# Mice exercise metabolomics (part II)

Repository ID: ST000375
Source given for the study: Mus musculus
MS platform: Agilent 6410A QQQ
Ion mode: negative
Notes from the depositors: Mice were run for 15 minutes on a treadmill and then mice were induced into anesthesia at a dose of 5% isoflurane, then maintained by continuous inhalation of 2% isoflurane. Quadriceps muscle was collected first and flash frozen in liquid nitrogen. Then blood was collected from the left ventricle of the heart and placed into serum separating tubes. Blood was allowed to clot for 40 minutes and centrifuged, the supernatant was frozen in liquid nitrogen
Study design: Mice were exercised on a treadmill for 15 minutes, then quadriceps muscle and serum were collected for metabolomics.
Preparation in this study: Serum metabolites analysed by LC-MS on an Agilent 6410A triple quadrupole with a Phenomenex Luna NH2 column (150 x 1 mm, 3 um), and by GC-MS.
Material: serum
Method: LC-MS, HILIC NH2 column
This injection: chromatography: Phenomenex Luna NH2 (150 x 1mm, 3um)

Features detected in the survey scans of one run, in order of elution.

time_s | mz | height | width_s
1059 | 157.126 | 2.1e3 | 57
1059 | 150.047 | 1.4e3 | 10
1059 | 466.027 | 1.0e3 | 8
1059 | 209.069 | 8.5e2 | 9
1060 | 195.818 | 2.3e3 | 9
1060 | 335.907 | 8.6e2 | 12
1063 | 195.040 | 1.2e3 | 10
1063 | 444.246 | 9.3e2 | 20
1064 | 176.055 | 1.2e3 | 7
1065 | 461.273 | 1.4e3 | 64
1065 | 171.142 | 1.2e3 | 36
1066 | 209.942 | 2.4e3 | 10
1066 | 162.846 | 1.9e3 | 11
1066 | 173.964 | 1.4e3 | 11
1066 | 268.909 | 1.1e3 | 10
1066 | 259.823 | 8.2e2 | 13
1067 | 174.958 | 1.9e3 | 34
1067 | 345.093 | 8.1e2 | 42
1068 | 396.872 | 1.5e3 | 8
1068 | 193.057 | 1.1e3 | 42
1068 | 346.061 | 8.2e2 | 10
1069 | 489.280 | 1.7e3 | 34
1069 | 155.950 | 1.1e3 | 38
1069 | 250.986 | 1.0e3 | 40
1069 | 440.876 | 9.2e2 | 28
1069 | 370.870 | 9.0e2 | 28
1069 | 259.928 | 8.5e2 | 9
1069 | 335.801 | 7.6e2 | 27
1070 | 257.825 | 2.6e3 | 34
1070 | 173.961 | 1.8e3 | 24
1070 | 285.103 | 1.1e3 | 6
1070 | 256.241 | 1.0e3 | 42
1071 | 268.906 | 1.2e3 | 8
1071 | 257.931 | 1.1e3 | 8
1071 | 195.035 | 8.0e2 | 7
1072 | 255.826 | 2.5e3 | 19
1072 | 199.809 | 1.7e3 | 60
1072 | 488.284 | 1.1e3 | 43
1072 | 313.912 | 1.1e3 | 47
1072 | 341.034 | 7.7e2 | 28
1073 | 219.848 | 1.7e3 | 87
1073 | 259.924 | 9.9e2 | 41
1074 | 214.918 | 1.9e3 | 22
1074 | 211.934 | 1.3e3 | 28
1074 | 461.279 | 1.1e3 | 9
1074 | 141.021 | 8.6e2 | 12
1074 | 177.041 | 8.6e2 | 19
1077 | 299.823 | 1.4e3 | 50
1078 | 248.050 | 1.2e3 | 27
1078 | 444.242 | 9.3e2 | 13
1078 | 209.068 | 9.1e2 | 30
1078 | 274.059 | 7.8e2 | 10
1079 | 339.036 | 1.3e3 | 33
1079 | 208.075 | 1.0e3 | 19
1080 | 274.054 | 1.0e3 | 30
1080 | 164.842 | 8.6e2 | 7
1081 | 214.920 | 1.9e3 | 10
1081 | 365.893 | 9.6e2 | 40
1082 | 174.961 | 1.8e3 | 10
1082 | 268.904 | 1.3e3 | 15
1082 | 501.270 | 1.0e3 | 53
1083 | 366.890 | 2.1e3 | 39
1083 | 196.906 | 1.7e3 | 33
1083 | 170.834 | 8.5e2 | 15
1084 | 335.904 | 1.3e3 | 19
1084 | 290.913 | 1.2e3 | 25
1084 | 211.938 | 1.1e3 | 9
1085 | 285.102 | 1.2e3 | 19
1085 | 294.894 | 8.0e2 | 33
1086 | 505.277 | 9.1e2 | 76
1086 | 338.900 | 8.4e2 | 66
1087 | 257.821 | 2.4e3 | 19
1087 | 442.869 | 8.5e2 | 34
1088 | 173.958 | 1.7e3 | 7
1088 | 59.017 | 9.4e2 | 73
1088 | 143.108 | 8.5e2 | 6
1089 | 297.826 | 2.3e3 | 49
1089 | 221.846 | 1.3e3 | 81
1089 | 250.981 | 1.1e3 | 16
1089 | 449.293 | 1.0e3 | 64
1090 | 325.023 | 2.2e3 | 27
1090 | 214.917 | 1.9e3 | 26
1090 | 503.279 | 1.9e3 | 143
1090 | 337.902 | 1.1e3 | 35
1091 | 330.923 | 2.0e3 | 79
1091 | 174.961 | 1.4e3 | 10
1091 | 212.934 | 8.4e2 | 6
1091 | 440.875 | 8.3e2 | 26
1092 | 325.019 | 1.8e3 | 12
1092 | 314.908 | 1.7e3 | 35
1092 | 134.896 | 1.5e3 | 17
1092 | 311.912 | 1.2e3 | 21
1092 | 332.918 | 1.0e3 | 42
1092 | 177.043 | 8.2e2 | 6
1093 | 1040.037 | 1.0e3 | 94
1094 | 162.842 | 2.1e3 | 52
1094 | 257.928 | 1.3e3 | 41
1094 | 174.064 | 7.9e2 | 20
1095 | 293.892 | 9.7e2 | 26
1095 | 327.021 | 9.1e2 | 29
